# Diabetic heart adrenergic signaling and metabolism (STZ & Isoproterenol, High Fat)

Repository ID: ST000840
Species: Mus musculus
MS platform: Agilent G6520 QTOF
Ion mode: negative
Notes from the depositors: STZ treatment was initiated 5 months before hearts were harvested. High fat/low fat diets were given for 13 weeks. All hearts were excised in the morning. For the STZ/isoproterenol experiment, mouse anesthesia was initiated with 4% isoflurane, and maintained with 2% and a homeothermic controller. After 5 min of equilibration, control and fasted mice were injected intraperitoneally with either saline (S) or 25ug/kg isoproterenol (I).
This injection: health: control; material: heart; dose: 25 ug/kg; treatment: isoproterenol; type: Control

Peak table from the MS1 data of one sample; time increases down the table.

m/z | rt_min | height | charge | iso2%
717.446 | 4.39 | 8.4e2 | - | -
778.517 | 4.39 | 8.3e2 | - | -
407.140 | 4.41 | 1.5e3 | - | -
465.134 | 4.41 | 1.4e3 | - | -
555.133 | 4.41 | 1.2e3 | - | -
154.936 | 4.41 | 1.1e3 | - | -
744.469 | 4.41 | 9.7e2 | - | -
557.330 | 4.41 | 8.8e2 | - | -
343.102 | 4.41 | 8.5e2 | - | -
109.022 | 4.42 | 2.8e3 | - | -
321.225 | 4.42 | 2.7e3 | 1 | -
770.478 | 4.42 | 2.3e3 | - | -
531.252 | 4.42 | 1.7e3 | - | -
567.226 | 4.42 | 7.9e2 | - | -
367.332 | 4.44 | 1.7e3 | - | -
600.210 | 4.44 | 1.5e3 | - | -
479.154 | 4.44 | 1.4e3 | - | -
609.350 | 4.44 | 1.2e3 | 1 | -
157.112 | 4.44 | 9.2e2 | - | -
118.068 | 4.46 | 3.1e3 | - | -
359.204 | 4.46 | 2.7e3 | - | -
309.193 | 4.46 | 2.6e3 | - | -
1037.036 | 4.46 | 1.8e3 | - | -
233.141 | 4.46 | 1.6e3 | - | -
406.139 | 4.47 | 3.4e3 | - | -
224.053 | 4.47 | 1.2e3 | - | -
620.571 | 4.47 | 1.1e3 | - | -
168.008 | 4.47 | 1.0e3 | - | -
123.999 | 4.47 | 9.9e2 | - | -
959.585 | 4.49 | 2.1e3 | 1 | -
743.461 | 4.49 | 2.1e3 | - | -
311.204 | 4.49 | 1.8e3 | - | -
312.122 | 4.49 | 1.1e3 | - | -
442.118 | 4.49 | 9.3e2 | - | -
203.980 | 4.51 | 9.7e2 | - | -
706.601 | 4.51 | 8.1e2 | - | -
311.114 | 4.52 | 3.4e3 | - | -
299.186 | 4.52 | 2.6e3 | - | -
355.240 | 4.52 | 1.3e3 | - | -
248.957 | 4.52 | 8.4e2 | - | -
145.991 | 4.54 | 2.6e3 | - | -
93.027 | 4.54 | 1.6e3 | - | -
271.090 | 4.54 | 1.4e3 | - | -
443.111 | 4.54 | 1.3e3 | - | -
379.081 | 4.54 | 1.3e3 | - | -
632.467 | 4.54 | 1.0e3 | - | -
885.570 | 4.54 | 8.9e2 | - | -
229.131 | 4.54 | 8.0e2 | - | -
299.241 | 4.56 | 3.5e3 | - | -
409.287 | 4.56 | 1.6e3 | - | -
269.112 | 4.57 | 4.0e3 | 1 | -
211.157 | 4.57 | 2.1e3 | - | -
407.137 | 4.57 | 1.6e3 | 1 | -
680.583 | 4.57 | 1.0e3 | - | -
485.256 | 4.57 | 9.5e2 | - | -
269.206 | 4.59 | 3.6e3 | - | -
357.028 | 4.59 | 1.2e3 | - | -
679.513 | 4.59 | 9.2e2 | - | -
911.589 | 4.61 | 3.3e3 | - | -
285.086 | 4.61 | 2.7e3 | - | -
283.016 | 4.61 | 1.3e3 | - | -
265.165 | 4.62 | 2.1e3 | - | -
921.595 | 4.64 | 2.3e3 | 1 | 32
168.009 | 4.64 | 1.2e3 | - | -
203.982 | 4.64 | 1.0e3 | - | -
245.967 | 4.64 | 8.3e2 | - | -
912.592 | 4.66 | 1.9e3 | 1 | -
465.129 | 4.66 | 1.3e3 | - | -
443.114 | 4.66 | 1.2e3 | - | -
198.143 | 4.66 | 1.0e3 | - | -
172.947 | 4.66 | 9.5e2 | - | -
131.056 | 4.67 | 3.8e3 | - | -
298.231 | 4.67 | 1.7e3 | - | -
640.516 | 4.67 | 9.3e2 | - | -
407.271 | 4.69 | 1.3e3 | - | -
570.442 | 4.69 | 1.3e3 | - | -
481.234 | 4.71 | 1.1e3 | - | -
385.240 | 4.71 | 8.1e2 | - | -
365.217 | 4.72 | 1.4e3 | - | -
257.226 | 4.72 | 9.7e2 | - | -
524.255 | 4.72 | 8.3e2 | - | -
147.035 | 4.74 | 2.9e3 | - | -
959.932 | 4.74 | 1.1e3 | - | -
965.963 | 4.76 | 1.3e3 | - | -
153.013 | 4.77 | 1.9e3 | - | -
288.068 | 4.79 | 1.4e3 | - | -
529.305 | 4.79 | 9.9e2 | - | -
793.489 | 4.81 | 2.9e3 | - | -
342.120 | 4.81 | 1.1e3 | - | -
341.057 | 4.82 | 2.7e3 | - | -
940.552 | 4.82 | 1.1e3 | - | -
112.977 | 4.82 | 8.3e2 | - | -
251.186 | 4.86 | 1.0e3 | - | -
937.971 | 4.86 | 9.3e2 | - | -
195.127 | 4.87 | 2.4e3 | - | -
959.939 | 4.87 | 1.2e3 | - | -
1159.954 | 4.87 | 9.8e2 | - | -
442.118 | 4.87 | 9.4e2 | - | -
228.191 | 4.87 | 8.0e2 | - | -
190.007 | 4.89 | 3.6e3 | - | -
